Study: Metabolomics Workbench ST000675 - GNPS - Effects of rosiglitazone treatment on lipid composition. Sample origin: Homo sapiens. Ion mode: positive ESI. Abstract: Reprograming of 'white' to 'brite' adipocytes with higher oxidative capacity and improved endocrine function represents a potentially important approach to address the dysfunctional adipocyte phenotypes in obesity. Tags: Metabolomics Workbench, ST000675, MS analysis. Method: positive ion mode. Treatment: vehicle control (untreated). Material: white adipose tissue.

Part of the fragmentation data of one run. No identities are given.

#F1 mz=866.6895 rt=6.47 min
277.2204 9; 493.3452 9; 495.3589 9; 533.3526 19; 535.3812 10;
535.4131 10; 589.4720 10; 610.5273 26; 680.4564 11; 681.5884 100;
735.5584 17; 735.6007 15; 771.5994 12; 784.5656 8; 784.5951 12;
789.6006 41; 793.5892 16; 813.6017 8; 813.6773 12; 822.5534 23;
831.6487 12; 849.5833 8

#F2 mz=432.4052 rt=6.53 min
69.0724 3; 137.0962 7; 138.0995 4; 165.0910 100; 166.0944 59

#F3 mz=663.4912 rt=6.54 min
309.2803 68; 353.2932 2; 526.2477 3; 663.4947 100

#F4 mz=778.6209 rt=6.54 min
277.2151 16; 465.3619 3; 467.3734 29; 479.3420 4; 493.3972 4;
505.3578 45; 589.4839 31; 593.5417 3; 743.6202 4; 761.5919 100;
778.6216 77

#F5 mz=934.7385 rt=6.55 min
275.1972 2; 277.2209 3; 543.3695 3; 587.4648 6; 589.4858 11;
605.4821 7; 609.4528 5; 625.4465 5; 643.4548 5; 759.5796 5;
765.6072 2; 781.5873 2; 781.6061 5; 799.6166 5; 847.6750 4;
863.6633 2; 865.6936 35; 881.6821 18; 883.7017 4; 899.6924 13;
917.6950 2; 934.7247 100

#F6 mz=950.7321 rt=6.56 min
275.1991 2; 277.2132 2; 291.1979 2; 559.3657 2; 587.4681 4;
589.4795 7; 603.4599 3; 609.4491 2; 621.4711 3; 625.4448 4;
643.4622 2; 659.4560 2; 781.5975 2; 795.6074 2; 797.5849 2;
811.5998 2; 865.6923 12; 881.6891 11; 899.6973 4; 915.6902 2;
933.7050 2; 950.7249 100

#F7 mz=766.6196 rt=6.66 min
184.0748 7; 453.3533 13; 493.3469 20; 579.5155 7; 579.5346 9;
580.5400 20; 581.5385 100; 591.5010 21; 625.5210 36; 749.5630 6;
749.6006 19

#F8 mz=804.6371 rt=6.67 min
277.2170 18; 491.3828 7; 493.3901 22; 505.3539 24; 507.3670 7;
531.3672 27; 589.4833 18; 590.4647 4; 605.5510 24; 615.4786 4;
615.5014 11; 619.5671 33; 674.4664 18; 688.4777 6; 762.5936 4;
786.5854 13; 787.6100 100

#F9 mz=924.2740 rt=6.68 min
266.9915 6; 267.0129 3; 281.0353 3; 281.0540 6; 297.0783 5;
341.0179 11; 355.0734 24; 371.0894 3; 371.1083 16; 429.0908 22;
445.1211 19; 503.0961 4; 503.1061 5; 519.1364 4; 519.1569 3;
577.1276 4; 852.7256 5; 889.2183 1; 889.2618 5; 924.2689 100

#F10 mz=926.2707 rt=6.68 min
147.0627 3; 266.9948 6; 281.0500 3; 282.0466 3; 341.0120 4;
341.0284 10; 342.0223 3; 355.0753 13; 356.0682 12; 357.0730 10;
371.1061 13; 372.0883 3; 372.1087 4; 373.0910 6; 429.0907 14;
430.0899 4; 445.1155 5; 445.1323 9; 446.1299 12; 891.2190 5;
891.2509 8; 926.2618 100

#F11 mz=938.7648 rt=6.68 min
467.3738 42; 501.3519 17; 505.3730 23; 575.4971 31; 589.4897 28;
591.4940 41; 611.4642 17; 613.4828 47; 629.4756 53; 771.5978 17;
803.6208 20; 850.5788 36; 851.6770 17; 851.7158 28; 864.5991 18;
867.6874 39; 867.7139 28; 869.7203 80; 885.7080 100; 903.7385 28;
920.6654 43; 921.4942 45

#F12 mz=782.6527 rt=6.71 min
184.0727 26; 453.3571 12; 463.3423 7; 465.3612 7; 467.3715 100;
469.3729 8; 491.3718 82; 508.3727 14; 509.3786 9; 575.4913 13;
575.5110 26; 592.5096 8; 593.5062 21; 593.5555 10; 599.5101 16;
713.5685 7; 719.5674 7; 729.5681 7; 729.5976 13; 747.6041 35;
747.6273 8; 765.6095 31

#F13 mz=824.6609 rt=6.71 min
255.1578 2; 263.2400 2; 279.2313 2; 467.3758 2; 491.3739 5;
493.3901 28; 517.3904 19; 533.3862 10; 575.5007 6; 589.4938 3;
591.4957 4; 601.5230 4; 617.5146 4; 641.4926 2; 764.4886 8;
765.4880 15; 771.6133 4; 773.6035 2; 773.6334 2; 789.6102 3;
789.6300 2; 824.6632 100

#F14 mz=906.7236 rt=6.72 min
149.0946 10; 151.1091 10; 309.2714 9; 543.4462 12; 545.4567 49;
561.4391 90; 575.4222 38; 587.4644 26; 589.4794 38; 599.4370 42;
603.4810 71; 605.5440 100; 615.4321 20; 627.4580 36; 629.5598 20;
808.5460 15; 808.5740 30; 837.6610 23; 853.6529 50; 853.7009 23;
855.6743 69; 888.6857 63

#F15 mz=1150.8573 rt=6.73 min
283.2629 4; 309.2790 4; 520.5076 2; 538.5187 2; 560.5156 3;
561.4522 1; 561.4658 1; 561.4998 4; 562.4424 1; 562.4534 1;
562.5185 1; 611.4647 25; 612.4684 22; 613.4636 2; 613.4822 1;
664.6191 3; 988.7452 1; 1133.8312 6; 1133.8619 1; 1150.8542 100

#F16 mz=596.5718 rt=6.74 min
59.0629 16; 121.0996 1; 209.1878 2; 264.2671 3; 297.2419 1;
298.2420 2; 299.2631 3; 311.2588 1; 313.2602 2; 325.2403 8;
337.2740 1; 338.2753 3; 339.2941 1; 353.2686 7; 379.2832 5;
502.4899 1; 520.5023 1; 520.5239 2; 538.5306 1; 561.4847 5;
579.4750 3; 596.5728 100

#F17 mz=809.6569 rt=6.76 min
184.0724 34; 442.2798 1; 492.3756 2; 493.3953 3; 494.3837 2;
494.4031 3; 517.3880 3; 518.3884 3; 536.3849 1; 576.5027 2;
604.5404 3; 626.5200 18; 637.4842 2; 722.4587 1; 749.5063 4;
750.5166 19; 750.5557 2; 756.6161 1; 774.6376 10; 791.6414 1;
792.6001 2; 809.6516 100

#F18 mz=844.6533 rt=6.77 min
184.0750 13; 469.3707 9; 492.3587 4; 659.5781 3; 659.5966 3;
731.6147 5; 749.6229 11; 786.6011 100; 791.6085 4; 800.6324 4;
826.5984 4; 844.6512 99

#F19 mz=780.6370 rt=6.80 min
279.2273 4; 467.3753 31; 507.3682 61; 591.4984 34; 605.5438 2;
745.5907 4; 763.6072 44; 780.6310 100

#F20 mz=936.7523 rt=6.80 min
275.2012 2; 467.3777 2; 517.3492 3; 545.3857 3; 573.4863 3;
575.5164 2; 587.4678 5; 589.4880 6; 591.4969 6; 611.4636 6;
627.4642 6; 645.4750 7; 761.5871 4; 767.6237 2; 773.5927 3;
783.6120 3; 849.7001 3; 865.6873 2; 867.7073 25; 883.7014 16;
901.7073 8; 936.7434 100

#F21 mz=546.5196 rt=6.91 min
236.2396 6; 262.2528 36; 262.2739 4; 264.2681 15; 273.2306 3;
286.2459 14; 287.2451 3; 299.2525 8; 301.2696 10; 511.4619 22;
528.4991 19; 529.3754 5; 529.4451 4; 546.5222 100

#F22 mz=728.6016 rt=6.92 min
171.1010 6; 211.2017 2; 227.1275 14; 239.2395 3; 337.2853 3;
365.2652 5; 385.3476 2; 390.2811 2; 391.2729 2; 455.3369 48;
469.3511 2; 483.3675 20; 511.3974 2; 523.4481 2; 523.4774 25;
537.4725 2; 587.5327 7; 668.4175 7; 693.5662 48; 710.5240 3;
711.5834 8; 728.5973 100

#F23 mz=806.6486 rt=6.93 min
443.0252 3; 467.3672 2; 467.3903 3; 489.3445 2; 491.3694 7;
493.3893 23; 505.3536 8; 507.3659 17; 509.3583 3; 533.3828 24;
533.4113 3; 535.4016 2; 575.4889 2; 575.5135 3; 591.5070 8;
599.5103 5; 617.4858 3; 617.5161 12; 771.6355 4; 788.6138 4;
789.6252 47; 806.6429 100

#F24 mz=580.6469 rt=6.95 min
59.0676 13; 93.0719 4; 109.1050 5; 111.1187 5; 149.1349 8;
189.1631 4; 233.1905 20; 263.2406 4; 283.2238 47; 285.2405 31;
307.2323 4; 313.2772 39; 335.2582 24; 337.2708 37; 337.2939 11;
517.4681 10; 545.4543 100; 545.4840 15; 545.5543 19; 562.5217 8;
563.4731 78; 563.5482 5

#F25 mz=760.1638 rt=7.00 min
184.0723 100; 741.6201 4

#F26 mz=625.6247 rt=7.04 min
59.0665 3; 74.0959 14; 74.1019 16; 264.2634 11; 264.2719 11;
278.2216 10; 282.2816 23; 534.5274 100; 552.5352 65; 590.5017 25;
608.3943 7; 608.5266 7; 625.6251 96

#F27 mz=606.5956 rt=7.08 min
59.0644 4; 95.0873 5; 133.0837 5; 199.1531 9; 215.1808 7;
233.1896 12; 307.2314 11; 311.2622 5; 313.2711 8; 333.2370 17;
335.2592 23; 339.2916 100; 357.3060 9; 571.4655 26; 571.4781 18;
589.4806 60; 589.5069 48; 606.5893 98

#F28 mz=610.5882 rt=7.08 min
311.2573 10; 312.2625 16; 313.2660 15; 314.2787 7; 315.2801 4;
336.2619 7; 337.2715 15; 338.2771 21; 339.2799 14; 574.4907 3;
575.4952 100; 593.5039 24

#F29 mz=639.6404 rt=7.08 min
88.1127 24; 264.2403 5; 335.1832 6; 359.2502 4; 509.1862 4;
510.1741 5; 510.2011 12; 534.5204 19; 566.2372 9; 566.2629 8;
622.3149 100; 639.6418 56

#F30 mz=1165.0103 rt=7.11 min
574.5181 100; 613.4818 70; 1165.0103 69
